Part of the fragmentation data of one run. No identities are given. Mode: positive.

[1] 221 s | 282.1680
<mz>267.0954 265.1025 265.0912 246.1522 236.1194 236.0870 224.1736 210.1369 201.0869 201.0745 200.0846 200.0706 200.0601 194.0893 183.1237 182.0587 166.0910 165.0905 164.1118 161.1008 159.9791 156.0373 152.0784 148.0815 137.0979 137.0617 132.0433 125.0091 123.0801 119.0837 115.9911 112.1163 105.0687 105.0524 99.0451 97.0656</mz>
<h>7 8 9 8 8 9 8 7 7 9 35 100 20 8 7 15 8 40 14 7 7 7 16 20 26 10 13 7 9 18 12 15 6 7 8 7</h>

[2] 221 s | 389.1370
<mz>389.1331 383.1873 372.1459 371.1984 371.1253 326.1859 326.1700 308.1153 266.9883 246.0903 244.1166 244.0958 232.0779 229.1022 229.0881 226.1379 225.0753 219.0526 217.1064 215.0576 214.0701 199.1485 195.0420 188.0816 187.0752 179.1092 161.0447 157.0593 157.0470 149.0254 126.0564 116.1037 112.1103 108.0500 99.0097 87.0434</mz>
<h>15 20 17 17 15 11 18 21 12 12 11 43 23 32 43 33 21 21 12 18 13 27 15 27 100 21 13 45 15 26 14 14 18 11 19 13</h>

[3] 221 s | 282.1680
<mz>265.2022 254.1215 201.0839 201.0679 200.0792 200.0679 195.1067 184.0916 183.0833 183.0696 182.1160 182.0612 182.0508 173.1046 167.0791 165.0966 156.0842 155.0767 154.1210 154.0816 154.0651 149.0264 139.0807 137.0971 137.0687 134.0957 127.1342 124.0812 123.0865 123.0757 115.9937 112.1158 109.0656 105.0707 99.0295 76.0414</mz>
<h>8 10 10 12 75 100 9 8 13 9 9 7 13 7 7 14 12 10 8 9 8 14 8 23 19 8 7 10 8 7 10 15 15 7 8 9</h>

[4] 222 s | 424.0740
<mz>406.1090 398.3118 379.0773 378.2038 378.1761 340.0873 301.1129 297.1047 296.1070 287.1146 284.1187 283.0923 280.0966 279.1999 278.2011 277.1104 264.0656 262.1046 260.1144 215.0882 213.0573 204.9888 183.1578 180.1174 180.1024 163.0407 162.0511 162.0374 157.0493 155.0818 145.0699 119.0565 118.0625 112.1133 100.1161 89.0298</mz>
<h>5 6 4 5 4 4 9 5 4 5 4 4 5 4 4 5 4 5 4 8 5 4 5 3 5 7 25 100 36 4 5 4 4 8 5 4</h>

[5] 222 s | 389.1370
<mz>389.1316 360.1778 345.1461 328.1320 326.1716 308.1156 308.0866 307.1364 278.1591 273.1474 262.1438 247.0071 244.1508 244.0933 231.0165 229.0845 229.0742 227.0961 226.0831 215.1551 214.0560 213.1155 207.0848 205.1059 191.0423 187.0759 157.0615 157.0497 151.0424 149.0269 128.0726 116.1065 111.0457 100.1125 99.0093 87.0419</mz>
<h>32 15 18 20 30 21 20 27 28 14 16 15 24 16 15 65 16 17 16 22 14 17 17 18 24 100 15 76 26 32 21 21 14 22 40 14</h>

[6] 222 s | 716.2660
<mz>716.2761 699.3149 699.2712 699.2367 698.2665 694.3040 672.3162 580.2418 536.2310 536.2042 495.6958 448.2767 426.2390 410.1789 392.1670 388.2047 384.0463 356.1576 356.1443 328.1313 293.0654 262.1635 245.1549 244.1564 228.1586 226.1618 226.1495 226.1397 208.1351 193.0556 190.1215 179.1221 178.1232 145.0568 115.0892 72.0796</mz>
<h>100 2 7 2 19 1 1 1 1 1 1 1 1 2 2 1 1 1 1 1 1 4 2 15 2 1 5 3 1 1 4 1 1 1 1 1</h>

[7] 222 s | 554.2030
<mz>538.1668 537.2111 536.2727 536.2111 510.2612 477.1359 398.1472 393.1906 393.1667 392.1657 377.1105 360.6563 349.1158 310.1563 301.0748 286.1137 278.0865 277.0833 277.0732 276.1163 245.1596 245.1195 245.1073 244.1655 244.1522 238.0449 226.1402 207.0676 190.1335 178.1186 162.0433 157.0576 146.1262 144.0634 100.1143 69.0390</mz>
<h>18 20 15 21 15 13 14 14 18 100 20 23 17 18 16 14 14 31 47 13 20 14 29 56 70 14 22 16 16 21 12 24 26 20 16 13</h>

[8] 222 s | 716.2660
<mz>707.3068 699.2978 699.2694 698.2670 696.3242 646.2631 625.2886 624.2026 571.7115 568.2598 536.2274 410.1854 408.0908 392.1748 375.1603 263.1839 262.1771 262.1647 249.0765 245.1575 244.1571 227.1599 226.1467 226.1364 214.1118 208.1419 190.1318 190.1238 184.0682 173.0522 168.0724 149.0183 145.0493 140.1132 130.0600 108.0826</mz>
<h>5 10 67 100 6 6 9 4 4 4 7 5 4 11 10 5 8 32 5 11 81 5 51 14 4 14 7 8 7 5 4 4 5 7 4 8</h>

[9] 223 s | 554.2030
<mz>537.2999 536.2218 536.1702 523.1995 519.6584 508.2160 494.3314 459.3077 432.1337 405.0949 403.1234 392.1679 377.2031 349.1810 323.0846 321.1567 320.1984 311.1514 291.1750 277.0660 259.0764 245.1199 244.1574 244.1412 233.0918 226.1521 213.1252 213.0915 190.1237 178.1281 168.8186 167.0394 154.1248 100.1158 100.1091 69.0351</mz>
<h>10 22 14 10 13 11 11 20 10 19 12 62 14 11 11 11 17 13 11 28 12 19 100 20 15 11 29 13 11 22 17 15 16 23 14 12</h>

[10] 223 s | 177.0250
<mz>162.0486 162.0411 161.0945 160.0851 159.0907 150.0554 148.0717 148.0203 135.0322 134.0949 134.0567 134.0482 133.0538 132.0556 132.0457 131.0496 119.0389 117.0590 116.0511 115.0643 115.0432 108.0546 107.0488 105.0696 105.0571 104.0596 104.0520 103.0553 96.0803 92.0514 91.0601 91.0525 79.0559 78.0452 77.0436 77.0368</mz>
<h>11 5 3 3 3 3 4 5 5 3 11 6 8 10 8 81 4 7 6 6 3 9 25 3 3 5 8 100 3 4 7 10 38 4 15 20</h>

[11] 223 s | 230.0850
<mz>215.0884 214.0889 213.0637 212.0730 212.0398 189.0524 185.0926 185.0842 184.0780 183.0811 173.1078 171.0322 168.0797 162.0765 161.0693 157.0826 157.0621 156.0777 149.1037 148.0883 145.0587 144.0992 144.0819 142.9883 134.0624 132.0415 131.0603 131.0439 129.0661 128.0607 118.0713 117.0782 104.0513 91.0611 81.0399 55.0550</mz>
<h>16 19 10 33 11 13 9 18 100 16 10 10 40 12 85 12 11 51 28 9 20 14 17 10 31 16 23 21 35 26 12 10 12 10 11 15</h>

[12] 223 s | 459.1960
<mz>442.2368 442.1978 442.1559 441.0784 419.1312 418.1759 418.1249 416.2404 370.2088 367.0866 360.0055 342.1655 330.1745 319.0869 277.1608 274.1304 273.1000 261.1184 251.1816 244.1545 243.1570 243.1457 228.0984 225.0576 217.9618 184.9851 174.1468 170.1163 168.1418 166.1433 160.0744 156.0695 156.0606 149.0322 138.0568 97.0259</mz>
<h>10 11 7 8 9 10 9 7 14 8 7 11 7 7 8 14 8 10 9 14 71 100 8 8 7 9 22 9 14 7 7 25 7 9 11 7</h>

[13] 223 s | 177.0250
<mz>162.1249 162.0540 162.0420 160.0364 135.0902 134.0667 134.0496 133.0553 133.0475 132.0536 132.0451 131.0835 131.0526 131.0469 122.0662 120.0451 117.0692 117.0560 116.0535 116.0449 115.0520 108.0487 107.0507 106.0605 104.0568 104.0439 103.0558 102.0487 94.0675 93.0760 92.0533 91.0530 79.0561 78.0428 77.0421 77.0355</mz>
<h>4 3 7 6 4 3 9 3 4 3 8 4 33 65 3 4 8 4 3 3 3 3 27 7 7 3 100 9 4 3 6 8 26 3 3 6</h>

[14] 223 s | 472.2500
<mz>472.2490 455.2667 455.2263 392.2187 390.1257 379.0399 372.1842 305.1653 281.1767 278.1730 275.1443 262.1512 257.1320 256.0843 246.1541 227.1775 227.0659 217.1046 207.0652 199.1786 199.0969 155.0698 152.1044 150.0980 148.0760 146.0590 133.0879 131.0695 129.0554 111.0431 99.0412 91.0558 89.0616 87.0484 87.0398 81.0351</mz>
<h>31 13 11 26 24 13 17 14 11 13 14 21 19 11 18 13 11 22 11 15 30 56 22 19 39 56 100 20 22 22 13 11 11 24 16 11</h>

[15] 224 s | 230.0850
<mz>214.0919 213.0715 212.0807 212.0732 212.0415 186.9667 186.0674 184.0712 172.1153 162.0762 161.0763 161.0665 160.0732 160.0592 159.1089 158.1020 158.0702 156.0841 156.0483 149.1100 149.1025 148.0787 146.1001 139.0560 137.0819 134.0634 132.0845 132.0479 131.0619 129.0707 128.0642 105.0751 104.0482 103.0521 91.0521 56.9661</mz>
<h>32 13 26 52 14 14 14 48 12 17 40 34 15 13 25 21 17 100 15 19 12 16 13 14 15 17 22 19 25 32 11 15 18 13 11 18</h>

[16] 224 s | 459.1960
<mz>442.2518 442.2107 442.1925 416.2610 389.1812 378.1151 367.1699 330.1864 324.1606 315.1421 301.1393 298.0470 278.1340 276.1365 268.1558 254.0887 251.1565 244.1542 243.1495 229.0248 219.1365 212.1669 204.0373 194.1171 192.1649 192.0811 158.0632 157.1411 157.0556 156.0636 155.0920 132.1041 122.0980 120.0860 98.1025 79.0596</mz>
<h>7 13 7 7 11 8 8 9 9 8 9 16 12 8 8 8 14 11 100 10 12 8 11 18 20 11 10 10 7 7 10 9 8 10 18 11</h>

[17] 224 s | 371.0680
<mz>357.0114 336.2254 324.2324 314.1994 303.0861 290.1111 289.1400 281.0960 272.0525 271.1139 271.1060 270.1265 267.0525 260.1387 255.0839 222.0680 215.0542 210.1534 207.0623 197.0482 197.0356 189.0533 180.1016 179.1409 179.0296 157.0500 156.1560 149.0254 125.0612 114.0924 112.1169 105.0714 103.0480 99.0070 97.0793 85.0289</mz>
<h>11 16 15 11 9 14 11 22 11 32 10 12 13 10 56 11 24 11 12 78 14 32 11 9 28 23 12 100 9 22 33 12 12 14 12 12</h>

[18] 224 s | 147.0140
<mz>133.0530 131.0446 130.0688 130.0576 129.0757 129.0558 128.0719 128.0573 122.0110 121.0343 121.0186 120.0780 120.0531 119.0969 118.0655 117.0772 117.0579 116.0596 105.0318 104.0499 102.0470 102.0341 101.0381 101.0277 93.0698 92.0594 92.0465 91.0547 90.0366 89.0412 82.0130 77.0468 77.0372 65.0477 65.0381 51.0252</mz>
<h>15 4 7 3 6 20 3 8 3 4 4 3 5 10 21 6 13 3 3 20 3 4 8 6 3 7 6 100 5 3 4 10 12 13 5 4</h>

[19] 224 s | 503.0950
<mz>486.2453 486.1960 485.1133 299.0641 253.1289 244.1603 222.1158 213.0812 200.0894 195.0930 195.0582 195.0473 195.0383 194.0476 193.0514 192.0484 162.0433 153.0622 145.0523 137.0593</mz>
<h>3 3 2 2 3 2 3 2 3 3 8 19 4 100 79 67 4 2 3 2</h>

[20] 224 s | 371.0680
<mz>343.1021 313.0670 301.0299 289.1226 289.0834 289.0579 285.0557 266.0760 255.2169 255.0824 237.0732 226.1143 198.0461 197.0469 197.0367 191.1243 190.0565 189.0614 189.0529 179.0370 179.0251 178.1255 175.0182 161.0535 157.0492 154.1293 152.0706 149.0304 149.0242 136.1274 127.0762 121.0330 114.0944 112.1134 100.1142 99.0043</mz>
<h>34 26 16 37 19 18 18 16 18 68 32 17 19 20 23 16 16 15 15 48 15 18 19 22 71 24 17 38 100 21 25 17 17 31 19 18</h>

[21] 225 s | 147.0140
<mz>133.0575 133.0499 132.0610 129.0504 128.0645 128.0529 127.0530 121.0528 120.0404 119.0510 118.0718 118.0556 117.0624 117.0539 115.0522 107.0726 106.0780 105.0733 105.0654 105.0547 105.0335 104.0576 104.0497 103.0562 102.0474 101.0402 101.0331 101.0167 92.0526 91.0609 91.0536 79.0590 77.0442 77.0396 65.0439 65.0386</mz>
<h>7 12 10 12 9 3 4 3 9 3 6 3 3 6 6 4 3 3 16 4 3 6 3 8 10 6 4 6 9 15 100 11 6 8 19 5</h>

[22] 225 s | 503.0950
<mz>495.1383 487.2043 486.2572 468.2538 460.2281 457.1900 455.7607 422.1574 404.1423 358.1682 342.1818 341.2089 328.0707 312.1340 285.1575 261.0333 251.9724 208.0771 196.1349 195.0635 195.0481 195.0332 194.0521 194.0420 193.0520 192.0483 172.1435 162.0322 159.0631 153.0192 145.0511 144.1053 140.1496 138.0941 127.0772 70.0713</mz>
<h>3 5 6 5 3 4 5 3 3 4 4 6 4 4 4 4 4 4 3 8 41 6 67 69 99 100 6 5 4 3 4 3 4 3 6 4</h>

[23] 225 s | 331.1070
<mz>313.1537 273.0950 272.1968 259.1196 255.0832 250.1272 250.1085 249.1234 249.0981 232.1021 228.0941 227.0890 216.0633 216.0504 215.1228 215.0537 197.0857 183.0984 179.0403 161.0554 157.0864 157.0803 157.0520 116.1120 112.1130 105.0391 99.0121</mz>
<h>2 36 2 4 4 3 12 3 6 3 10 66 5 3 9 100 3 4 3 2 24 8 3 5 4 2 3</h>

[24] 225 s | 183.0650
<mz>169.0886 169.0657 166.0770 166.0443 165.0753 157.0816 157.0688 155.0633 153.0716 152.0664 147.0081 142.0568 140.0608 138.1300 131.0219 130.0682 127.0542 124.8936 124.1161 123.0832 116.0509 112.9924 111.0446 107.0512 102.0256 101.0223 101.0163 100.9578 100.9373 99.9329 97.9689 97.0106 94.9755 91.0226 81.0794 77.0378</mz>
<h>8 15 9 8 9 13 14 8 15 18 32 17 7 7 7 15 12 17 8 7 35 7 12 7 12 65 100 24 21 8 68 15 8 15 11 18</h>

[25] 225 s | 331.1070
<mz>274.1091 273.0982 267.1642 259.1176 255.0909 250.1099 241.1423 232.0980 228.0955 227.0891 216.0543 215.1298 215.1180 215.0545 213.0356 197.0715 186.0967 158.0940 157.0849 139.0728 116.1097 101.0589 99.0079 98.0935</mz>
<h>3 42 3 5 4 10 3 3 5 82 4 10 5 100 2 2 3 5 26 6 2 2 3 2</h>

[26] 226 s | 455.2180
<mz>438.2383 438.2081 438.1877 414.2192 398.2283 392.1733 391.4615 374.1296 373.1117 362.1255 356.2156 356.1377 351.0729 332.0717 278.1134 265.1262 263.0634 234.0876 200.0706 199.1047 188.0814 187.0753 155.0744 151.0989 148.0857 148.0755 146.0682 146.0586 133.0888 125.0951 120.0839 111.0483 100.1105 99.0435 89.0591 87.0425</mz>
<h>14 11 18 11 10 13 20 11 11 14 15 11 12 17 12 16 14 12 12 14 14 13 21 10 15 71 50 100 22 12 11 20 13 27 23 19</h>

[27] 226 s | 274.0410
<mz>258.1644 256.1892 256.1099 245.1513 233.0449 233.0334 232.1380 227.0707 216.0337 215.0270 192.1468 192.1008 192.0639 175.0943 175.0463 175.0285 174.1529 170.0627 169.0703 168.0571 161.0842 157.0772 155.0116 154.0749 150.0232 149.0247 147.0609 141.0909 131.0555 130.0743 123.0462 121.0287 109.0437 108.0459 107.0324 98.1023</mz>
<h>3 5 4 6 14 26 4 3 13 100 3 28 4 3 4 4 4 3 3 12 4 5 7 7 5 97 4 4 5 5 4 7 3 80 3 4</h>

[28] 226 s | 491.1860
<mz>474.2247 473.1864 458.1932 433.2101 417.1546 416.2672 412.1609 406.1943 402.1214 391.1402 388.4473 387.1963 372.2276 359.6501 355.0692 349.1448 334.0119 332.1544 326.1024 325.1706 319.1247 309.0818 290.1480 285.1491 279.1708 277.1300 268.1275 244.1550 243.1502 227.0868 213.1266 156.9818 145.0540 137.0653 122.0258 120.0784</mz>
<h>4 8 10 15 5 7 9 8 6 6 7 5 4 4 4 3 3 6 3 6 6 4 5 4 7 8 5 13 100 4 4 3 5 7 4 4</h>

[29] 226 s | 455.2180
<mz>455.2120 438.2167 437.1509 402.1973 376.2849 363.1385 331.1424 326.1753 307.0663 293.0988 274.1215 273.1478 261.1537 257.0895 208.0951 206.0498 196.9859 190.1228 188.0801 186.0615 186.0429 169.1005 155.0706 152.0047 149.0296 148.0762 146.0615 137.0624 133.0831 133.0515 131.0703 117.0823 102.0554 99.0462 89.0569 87.0460</mz>
<h>64 43 13 10 13 16 10 13 11 13 15 15 15 10 18 11 11 11 11 19 15 16 18 10 17 100 82 18 12 12 10 15 15 11 25 19</h>

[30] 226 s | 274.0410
<mz>257.0984 256.1528 233.0565 233.0326 216.0974 216.0269 215.0256 202.1236 200.0805 193.1038 192.1072 192.0962 192.0546 176.0896 176.0806 175.0961 175.0823 174.1446 174.0831 168.0512 160.1165 158.0936 149.0222 146.1064 146.0943 141.0967 134.0957 130.0796 122.1046 121.0302 114.0949 109.0465 108.0449 105.0736 97.0878 80.0548</mz>
<h>4 4 5 29 5 10 100 3 5 13 17 4 11 7 5 5 11 5 3 5 5 4 57 8 7 5 3 5 4 3 8 3 61 7 5 3</h>

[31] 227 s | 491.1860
<mz>474.2036 473.2663 473.2515 473.1313 433.2110 433.1952 429.2093 428.2465 412.2643 412.1129 411.1023 409.1948 403.1718 393.0687 376.1930 355.1098 349.1113 333.1930 333.1366 314.1491 312.0547 283.1378 266.1023 261.1277 244.1539 243.1506 228.1440 207.0723 207.0616 205.0709 192.1577 174.1608 167.0405 145.1058 116.0714 108.0461</mz>
<h>4 4 6 4 8 5 6 8 4 4 5 4 4 7 4 7 4 5 4 4 7 4 4 5 21 100 6 6 5 5 6 7 6 5 6 5</h>

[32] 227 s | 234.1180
<mz>216.0304 188.0320 170.0358 169.0584 160.1143 158.1103 158.0643 153.0673 152.0712 136.0532 136.0470 135.0863 135.0556 135.0448 130.0623 108.0550 108.0461 107.0588 107.0493 106.0668 83.0832 79.0543 77.0405 77.0341</mz>
<h>11 3 2 11 3 2 2 11 3 2 6 2 29 100 2 2 6 11 52 13 3 30 8 4</h>

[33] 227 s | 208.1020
<mz>192.1454 181.0545 165.0757 164.0753 163.0570 163.0424 153.0773 152.0664 150.0312 150.0233 149.0211 148.0825 148.0449 147.0143 135.1007 135.0491 132.0442 128.9721 126.0617 126.0556 124.0373 122.0698 121.1031 120.0781 109.0674 107.0448 104.0510 94.0706 84.9598 84.0949 83.0949 83.0847 81.0777 81.0364 78.0380 71.0579</mz>
<h>2 3 3 2 3 3 3 5 4 3 3 3 2 3 4 3 4 5 29 100 2 3 3 4 3 3 4 6 69 5 2 9 3 4 2 4</h>

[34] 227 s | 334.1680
<mz>334.1645 317.1977 316.1945 316.1690 299.1605 276.1770 272.2051 270.9852 253.1650 253.1297 252.1615 252.1281 252.1162 252.0678 245.1446 235.1423 234.1201 234.1110 232.0176 228.1779 228.0739 225.0537 220.8362 206.1175 199.0746 193.1071 189.0586 174.1460 163.0506 148.1150 148.0827 139.0783 127.0460 112.1123 82.0732 81.0350</mz>
<h>10 9 7 7 9 9 8 7 10 24 15 100 73 7 6 7 9 16 17 11 7 8 8 15 13 8 9 9 6 7 8 6 7 12 12 8</h>

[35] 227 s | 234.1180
<mz>216.0300 169.0572 153.0675 136.0518 135.0448 107.0496 106.0660 105.0684 83.0875 83.0822 79.0554 77.0386 55.0553</mz>
<h>3 2 5 7 100 51 14 2 2 4 22 3 3</h>

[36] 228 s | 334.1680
<mz>317.1929 317.1491 316.1992 304.1550 277.2049 276.1498 276.0137 275.1537 274.1412 257.1614 253.1277 252.1615 252.1332 252.1214 252.1064 252.0732 245.0545 234.1499 234.1142 232.0191 225.0562 205.1075 201.0921 200.1107 191.0889 191.0547 170.0966 164.1098 148.1191 148.0418 141.0663 139.0835 139.0783 135.0471 110.0963 107.0837</mz>
<h>11 10 29 17 10 18 10 11 12 11 18 23 89 100 13 13 11 22 57 15 14 12 11 18 11 13 20 17 16 14 11 12 14 14 11 10</h>

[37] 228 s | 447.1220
<mz>430.2465 406.1512 389.1087 344.1006 343.0999 331.1373 273.0936 255.0840 216.0587 215.0531 180.0348 179.0323 157.0501 103.0361</mz>
<h>3 3 11 4 44 2 22 15 2 85 5 100 18 2</h>

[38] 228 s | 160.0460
<mz>145.0534 144.0860 144.0464 143.0534 133.0745 133.0280 133.0155 132.0767 131.0682 131.0605 130.0732 130.0645 130.0328 129.0575 128.0607 128.0500 117.0571 116.0534 116.0480 115.0540 106.0689 106.0607 105.0339 104.0570 104.0465 104.0283 103.0541 102.0462 102.0256 101.0408 90.0447 89.0455 89.0364 77.0509 77.0420 77.0366</mz>
<h>6 4 8 4 7 25 4 5 4 17 25 59 10 29 7 30 67 5 5 47 8 4 14 9 4 7 100 14 4 10 13 7 7 5 26 29</h>

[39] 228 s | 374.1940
<mz>374.1927 357.1805 356.2088 318.1145 317.1204 299.1213 292.1532 292.1173 292.0698 275.1950 275.1823 275.1424 271.1268 244.9921 243.1344 236.1311 231.1591 230.0915 216.1430 215.1502 210.1001 205.1434 200.0957 187.0662 173.1002 165.0892 162.0605 162.0450 153.1155 132.0987 115.0789 114.0946 112.1068 99.0487 86.0999 83.0892</mz>
<h>31 19 18 12 100 19 20 12 13 17 13 15 12 14 46 13 14 13 15 20 12 14 12 12 12 12 22 14 16 47 15 15 17 17 37 14</h>

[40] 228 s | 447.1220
<mz>389.1060 344.1051 343.1010 331.1429 274.1078 274.0930 273.0964 255.0850 216.0568 215.0530 180.0399 180.0313 179.0320 157.0498 135.0416 99.0065</mz>
<h>4 2 34 5 2 2 27 21 4 67 3 3 100 18 3 2</h>

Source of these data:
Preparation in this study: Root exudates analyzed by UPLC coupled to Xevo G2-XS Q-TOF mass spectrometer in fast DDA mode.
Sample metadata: run type: pooled QC
Title: CoverCrop RootExudates LCMS/MS DDA
Repository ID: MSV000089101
